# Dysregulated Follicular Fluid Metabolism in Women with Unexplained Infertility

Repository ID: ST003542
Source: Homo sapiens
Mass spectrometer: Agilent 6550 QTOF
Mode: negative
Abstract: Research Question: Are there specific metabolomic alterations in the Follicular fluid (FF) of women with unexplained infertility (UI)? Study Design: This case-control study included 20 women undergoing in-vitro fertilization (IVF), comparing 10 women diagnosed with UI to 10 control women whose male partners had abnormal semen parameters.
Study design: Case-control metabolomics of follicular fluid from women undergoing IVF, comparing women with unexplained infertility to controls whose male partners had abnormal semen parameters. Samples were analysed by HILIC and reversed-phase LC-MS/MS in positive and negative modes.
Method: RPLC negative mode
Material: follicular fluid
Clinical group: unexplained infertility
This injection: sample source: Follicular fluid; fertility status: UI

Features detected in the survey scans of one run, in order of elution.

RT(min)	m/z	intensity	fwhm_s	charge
18.12	268.910	6.7e2	35	-
18.12	148.890	4.6e2	15	-
18.12	235.931	4.0e2	12	-
18.14	228.861	8.0e2	16	-
18.14	228.842	6.9e2	20	-
18.14	115.919	4.5e2	20	-
18.14	159.857	4.2e2	22	-
18.14	261.813	3.0e2	8	-
18.15	185.874	4.7e2	8	-
18.17	168.948	6.7e2	34	-
18.20	172.878	6.8e2	13	-
18.20	186.856	4.2e2	14	-
18.20	310.910	4.1e2	7	-
18.20	176.996	3.3e2	12	-
18.24	254.769	7.5e2	88	-
18.24	280.937	4.0e2	31	-
18.24	157.954	2.8e2	6	-
18.25	208.933	1.0e3	60	-
18.25	176.913	8.9e2	15	-
18.25	264.989	3.2e2	15	-
18.27	192.885	9.5e2	33	-
18.27	192.989	8.8e2	8	-
18.27	314.877	7.2e2	33	-
18.27	260.786	3.7e2	9	-
18.27	181.839	2.9e2	9	-
18.29	332.919	6.6e2	7	-
18.30	268.914	5.3e2	8	-
18.30	126.903	4.5e2	31	-
18.30	310.915	4.0e2	11	-
18.32	334.997	3.0e2	5	-
18.34	220.985	5.9e2	20	-
18.34	258.763	5.7e2	29	-
18.35	264.780	5.9e2	25	-
18.35	204.990	4.9e2	4	-
18.35	202.800	3.6e2	5	-
18.35	260.759	2.8e2	6	-
18.37	142.992	4.8e2	20	-
18.37	253.825	4.1e2	44	-
18.39	140.917	8.4e2	70	-
18.39	256.821	5.9e2	59	-
18.39	202.827	4.3e2	17	-
18.39	254.985	2.9e2	10	-
18.39	311.881	2.5e2	15	-
18.40	194.878	4.8e2	9	-
18.40	218.988	4.5e2	13	-
18.40	334.991	3.8e2	15	-
18.44	159.847	8.4e2	14	-
18.44	217.849	6.8e2	14	-
18.44	310.881	4.0e2	31	-
18.45	208.931	1.1e3	11	-
18.45	261.813	4.7e2	21	-
18.45	250.902	4.0e2	13	-
18.45	215.030	3.8e2	15	-
18.45	171.018	3.7e2	9	-
18.45	140.954	2.5e2	5	-
18.47	224.996	4.7e2	12	-
18.47	308.997	3.2e2	6	-
18.49	253.822	3.7e2	9	-
18.52	198.955	5.5e2	8	-
18.52	214.992	4.2e2	11	-
18.52	310.912	4.1e2	4	-
18.52	157.956	3.5e2	9	-
18.54	170.986	5.8e2	41	-
18.54	145.884	3.4e2	11	-
18.54	166.992	3.0e2	8	-
18.55	198.953	9.5e2	23	-
18.55	222.841	6.3e2	57	-
18.55	180.988	6.3e2	13	-
18.55	186.997	4.3e2	33	-
18.57	217.847	6.6e2	13	-
18.57	186.871	4.9e2	26	-
18.57	260.781	4.5e2	11	-
18.59	268.910	6.2e2	5	-
18.62	348.886	7.5e2	121	-
18.62	230.903	4.5e2	15	-
18.64	218.929	5.5e2	32	-
18.64	204.824	4.8e2	36	-
18.64	185.874	3.3e2	11	-
18.65	232.926	9.3e2	44	-
18.65	152.979	5.2e2	17	-
18.65	280.985	4.7e2	10	-
18.65	407.901	3.8e2	32	-
18.67	164.926	6.3e2	54	-
18.67	135.894	3.9e2	13	-
18.69	271.907	2.8e2	8	-
18.70	220.983	3.0e2	11	-
18.72	154.955	7.9e2	22	-
18.72	310.880	5.6e2	53	-
18.72	210.928	4.9e2	9	-
18.72	168.991	4.0e2	4	-
18.72	264.990	3.2e2	9	-
18.72	208.983	2.8e2	9	-
18.75	155.905	4.0e2	9	-
18.77	142.992	4.3e2	9	-
18.77	202.802	3.6e2	14	-
18.77	408.899	3.4e2	29	-
18.79	258.762	6.0e2	48	-
18.79	258.919	4.2e2	31	-
18.79	224.996	3.8e2	11	-
18.82	192.884	8.5e2	8	-
18.82	168.949	6.1e2	15	-
18.82	202.827	4.8e2	33	-
18.82	377.084	3.9e2	35	-
18.82	260.760	2.8e2	8	-
18.84	157.907	4.2e2	36	-
18.84	236.926	3.7e2	16	-
18.86	272.904	8.9e2	20	-
18.86	266.796	6.2e2	26	-
18.86	230.840	4.0e2	9	-
18.86	140.952	3.4e2	8	-
18.86	230.859	3.2e2	9	-
18.87	200.919	5.4e2	18	-
18.89	268.797	5.3e2	51	-
18.89	136.913	3.6e2	43	-
18.91	253.825	5.2e2	61	-
18.91	163.001	4.6e2	14	-
18.91	261.811	4.6e2	14	-
18.91	125.872	4.5e2	39	-
18.92	220.844	1.0e3	215	-
18.92	264.781	7.0e2	10	-
18.92	194.881	5.1e2	8	-
18.92	128.034	4.9e2	12	-
18.96	185.873	3.1e2	11	-
18.97	217.849	8.3e2	18	-
18.97	186.873	5.7e2	32	-
19.01	331.919	8.8e2	14	-
19.01	230.954	4.1e2	11	-
19.02	158.920	8.3e2	49	-
19.02	268.913	7.0e2	44	-
19.02	180.987	6.4e2	23	-
19.02	202.960	6.3e2	82	-
19.02	264.990	4.3e2	8	-
19.04	154.958	7.8e2	9	-
19.04	260.786	6.1e2	42	-
19.04	266.792	5.0e2	7	-
19.04	206.822	4.0e2	28	-
19.06	222.840	6.8e2	30	-
19.06	242.986	6.3e2	34	-
19.07	115.919	3.9e2	24	-
19.07	182.952	3.2e2	8	-
19.09	190.890	7.0e2	39	-
19.09	118.029	6.2e2	174	-
19.09	377.080	4.8e2	8	-
19.09	258.995	3.3e2	7	-
19.11	214.925	4.4e2	16	-
19.12	256.820	4.9e2	11	-
19.12	228.990	4.6e2	34	-
19.12	212.853	3.2e2	12	-
19.12	274.994	3.0e2	13	-
19.14	250.891	3.8e2	15	-
19.14	181.837	3.6e2	20	-
19.14	261.812	3.0e2	17	-
19.16	218.988	5.9e2	17	-
19.16	264.780	5.8e2	38	-
19.17	217.849	6.7e2	74	-
19.17	168.948	5.8e2	34	-
19.17	264.990	3.2e2	10	-
19.17	299.014	3.0e2	14	-
19.22	218.930	7.2e2	39	-
19.22	258.819	7.1e2	46	-
19.22	216.921	6.2e2	91	-
19.23	192.888	6.8e2	10	-
19.25	272.905	1.0e3	36	-
19.25	232.984	4.7e2	19	-
19.25	297.819	3.3e2	12	-
19.27	230.903	4.9e2	30	-
19.27	185.876	3.5e2	13	-
19.28	254.937	1.9e3	105	-
19.30	152.978	8.4e2	18	-
19.30	212.893	7.3e2	71	-
19.30	178.958	3.5e2	10	-
19.32	228.859	6.2e2	16	-
19.35	168.835	1.1e3	188	-
19.37	126.903	4.8e2	85	-
19.37	254.986	4.2e2	28	-
19.37	266.796	3.8e2	17	-
19.40	232.924	1.1e3	42	-
19.40	154.953	8.6e2	25	-
19.40	204.824	6.2e2	81	-
19.40	154.992	5.5e2	40	-
19.42	160.914	9.1e2	11	-
19.43	216.990	6.3e2	52	-
19.43	258.921	4.4e2	10	-
19.43	186.873	4.3e2	7	-
19.43	135.894	3.9e2	15	-
19.43	308.996	3.3e2	7	-
19.43	247.000	3.2e2	11	-
19.43	347.886	2.9e2	8	-
19.45	230.985	5.8e2	40	-
19.45	264.989	3.4e2	6	-
19.45	178.993	2.5e2	9	-
19.47	177.839	4.4e2	12	-
19.47	232.986	4.2e2	8	-
19.47	200.920	3.6e2	14	-
19.47	214.926	3.1e2	14	-
19.48	133.886	5.3e2	35	-
19.48	157.907	5.0e2	26	-
19.48	202.827	4.7e2	15	-
19.48	224.997	3.2e2	9	-
19.50	332.916	1.0e3	81	-
19.50	316.875	3.2e2	14	-
19.52	232.923	1.0e3	8	-
19.52	154.959	9.1e2	11	-
19.52	222.843	4.1e2	9	-
19.53	252.943	7.4e2	16	-
19.53	180.972	5.6e2	18	-
19.53	268.797	4.2e2	19	-
19.53	127.869	3.5e2	8	-
19.55	177.843	5.5e2	12	-
19.55	310.913	5.0e2	31	-
19.55	271.909	3.4e2	6	-
19.59	312.880	1.4e3	227	-
19.59	170.988	4.6e2	8	-
19.60	180.858	5.1e2	25	-
19.60	163.000	4.6e2	30	-
19.60	222.923	4.1e2	15	-
19.60	292.898	3.9e2	9	-
19.62	236.990	3.1e2	10	-
19.64	208.902	9.9e2	62	-
19.64	180.989	6.3e2	31	-
19.64	115.919	4.7e2	23	-
19.64	236.929	3.9e2	11	-
19.64	136.913	2.9e2	9	-
19.65	114.954	4.3e2	30	-
19.65	196.984	3.7e2	12	-
19.67	179.840	6.1e2	19	-
19.67	312.910	4.6e2	8	-
19.67	313.878	4.3e2	65	-
19.69	121.029	5.5e2	9	-
19.69	310.880	4.7e2	12	-
19.70	154.954	9.4e2	9	-
19.70	176.916	7.5e2	45	-
19.70	280.983	4.8e2	14	-
19.70	168.949	4.7e2	12	-
19.70	266.797	4.6e2	9	-
19.70	292.986	3.8e2	15	-
19.72	256.822	6.0e2	33	-
19.72	341.001	3.9e2	15	-
19.72	152.979	3.8e2	13	-
19.72	254.987	3.6e2	5	-
19.72	308.995	3.1e2	13	-
19.78	173.842	5.2e2	23	-
19.78	228.862	4.7e2	17	-
19.78	230.855	3.5e2	9	-
19.78	262.992	3.0e2	10	-
19.80	232.925	1.1e3	23	-
19.81	242.986	5.2e2	69	-
19.81	171.019	3.8e2	27	-
19.83	254.768	5.7e2	38	-
19.83	264.780	5.4e2	44	-
19.83	135.893	3.7e2	16	-
19.85	179.841	4.6e2	12	-
19.86	192.885	8.0e2	36	-
19.86	268.798	5.3e2	46	-
19.86	253.826	4.5e2	17	-
19.86	316.875	3.5e2	21	-
19.86	236.989	3.3e2	6	-
19.88	331.919	8.1e2	76	-
19.88	170.987	7.4e2	18	-
19.88	138.917	5.3e2	10	-
19.90	222.841	6.1e2	37	-
19.90	212.895	5.5e2	29	-
19.90	260.783	5.4e2	12	-
19.90	190.891	5.4e2	11	-
19.90	116.950	4.8e2	39	-
19.90	254.988	4.6e2	9	-
19.90	201.834	4.3e2	12	-
19.90	168.945	3.3e2	12	-
19.90	202.827	2.8e2	12	-
19.90	240.990	2.8e2	17	-
19.91	332.918	8.3e2	56	-
19.91	272.904	7.1e2	28	-
19.91	218.987	5.4e2	32	-
19.91	190.887	5.1e2	16	-
19.91	220.985	4.3e2	22	-
19.91	266.987	3.7e2	9	-
19.93	154.956	7.5e2	17	-
19.97	125.872	3.5e2	23	-
19.99	180.988	7.3e2	45	-
19.99	175.838	7.2e2	109	-
19.99	170.943	7.0e2	77	-
19.99	157.907	5.6e2	33	-
20.01	182.953	4.5e2	31	-
20.01	228.862	3.2e2	9	-
20.02	136.890	1.2e3	129	-
20.02	310.913	5.5e2	15	-
20.02	202.801	4.0e2	21	-
20.02	246.999	2.8e2	9	-
20.04	170.883	5.3e2	15	-
20.04	407.900	4.1e2	45	-
20.04	162.996	3.6e2	14	-
20.04	212.857	3.4e2	14	-
20.06	170.846	6.6e2	5	-
20.06	122.894	4.5e2	11	-
20.06	200.920	4.2e2	11	-
20.06	408.898	4.1e2	37	-
20.06	186.868	3.5e2	7	-
20.07	218.930	6.3e2	55	-
20.07	254.985	5.0e2	15	-
20.07	311.882	4.9e2	71	-
20.07	312.909	3.6e2	10	-
20.09	133.886	4.3e2	10	-
20.09	253.822	3.5e2	9	-
20.11	268.988	3.8e2	8	-
20.11	190.890	3.1e2	19	-
20.16	256.823	7.1e2	19	-
20.16	135.894	5.8e2	44	-
20.18	268.912	5.3e2	7	-
20.19	214.992	3.6e2	12	-
20.21	165.838	4.5e2	12	-
20.21	220.982	4.5e2	13	-
20.21	207.832	4.1e2	8	-
20.21	126.903	3.9e2	7	-
20.23	132.881	2.3e3	11	-
20.23	310.879	6.0e2	31	-
20.24	232.922	1.1e3	31	-
20.24	158.919	6.6e2	29	-
20.24	175.836	4.6e2	15	-
20.26	212.892	5.0e2	26	-
20.26	228.860	4.2e2	34	-
20.28	150.886	8.5e2	6	-
20.28	236.996	5.5e2	26	-
20.28	177.844	4.9e2	13	-
20.29	204.989	6.9e2	92	-
20.29	230.987	6.5e2	43	-
20.29	157.904	5.1e2	12	-
20.29	244.988	4.1e2	7	-
20.29	168.948	3.9e2	56	-
20.31	216.989	5.1e2	25	-
20.31	182.954	4.7e2	5	-
20.31	200.920	4.1e2	16	-
20.31	268.795	3.7e2	9	-
20.35	347.890	4.5e2	12	-
20.35	115.920	4.2e2	46	-
20.35	218.988	3.9e2	9	-
20.35	208.984	3.5e2	9	-
20.36	222.840	4.6e2	9	-
20.38	232.985	3.8e2	17	-
20.40	230.902	5.6e2	37	-
20.40	310.914	4.7e2	18	-
20.40	228.988	3.6e2	11	-
20.40	248.996	3.5e2	14	-
20.41	258.920	4.9e2	9	-
20.41	253.824	4.6e2	29	-
20.41	278.987	3.6e2	8	-
20.43	220.924	6.1e2	12	-
20.43	254.987	4.5e2	12	-
20.43	126.903	3.5e2	13	-
20.43	169.010	3.4e2	12	-
20.45	176.918	6.7e2	14	-
20.45	256.766	5.0e2	46	-
20.45	268.912	4.8e2	16	-
20.45	280.984	4.2e2	18	-
20.45	214.997	3.7e2	4	-
20.45	202.828	3.5e2	14	-
20.45	292.984	3.3e2	5	-
20.46	125.872	4.2e2	20	-
20.48	198.953	9.5e2	128	-
20.48	210.930	8.1e2	36	-
20.48	179.839	4.3e2	25	-
20.50	163.002	4.7e2	16	-
20.50	268.801	4.5e2	12	-
20.50	176.915	4.3e2	19	-
20.50	311.881	3.5e2	28	-
20.50	258.995	3.3e2	10	-
20.53	222.844	6.3e2	8	-
20.53	116.949	3.8e2	9	-
20.53	302.992	3.5e2	8	-
20.55	194.925	7.8e2	17	-
20.55	186.872	3.5e2	30	-
20.56	173.840	6.0e2	78	-
20.56	133.885	5.1e2	19	-
20.56	246.999	3.4e2	8	-
20.56	128.995	3.3e2	9	-
20.58	178.992	4.6e2	15	-
20.58	286.912	4.5e2	15	-
20.60	224.994	4.0e2	11	-
20.60	408.893	3.8e2	17	-
20.61	220.985	4.7e2	18	-
20.63	192.885	7.0e2	19	-
20.63	407.900	4.9e2	56	-
20.63	216.986	3.5e2	10	-
20.63	254.768	3.3e2	19	-
20.65	122.893	5.8e2	44	-
20.65	177.844	5.7e2	28	-
20.65	408.900	5.6e2	23	-
20.65	180.857	4.8e2	21	-
20.65	264.991	4.7e2	78	-
20.68	212.894	5.5e2	47	-
20.72	348.884	5.5e2	11	-
20.73	232.925	8.9e2	9	-
20.73	214.995	4.4e2	16	-
20.73	190.889	4.1e2	15	-
20.75	313.878	5.0e2	29	-
20.77	264.779	5.5e2	21	-
20.77	115.920	4.0e2	41	-
20.78	310.881	6.0e2	70	-
20.78	266.986	4.2e2	39	-
20.78	216.922	3.7e2	9	-
20.78	292.986	3.3e2	12	-
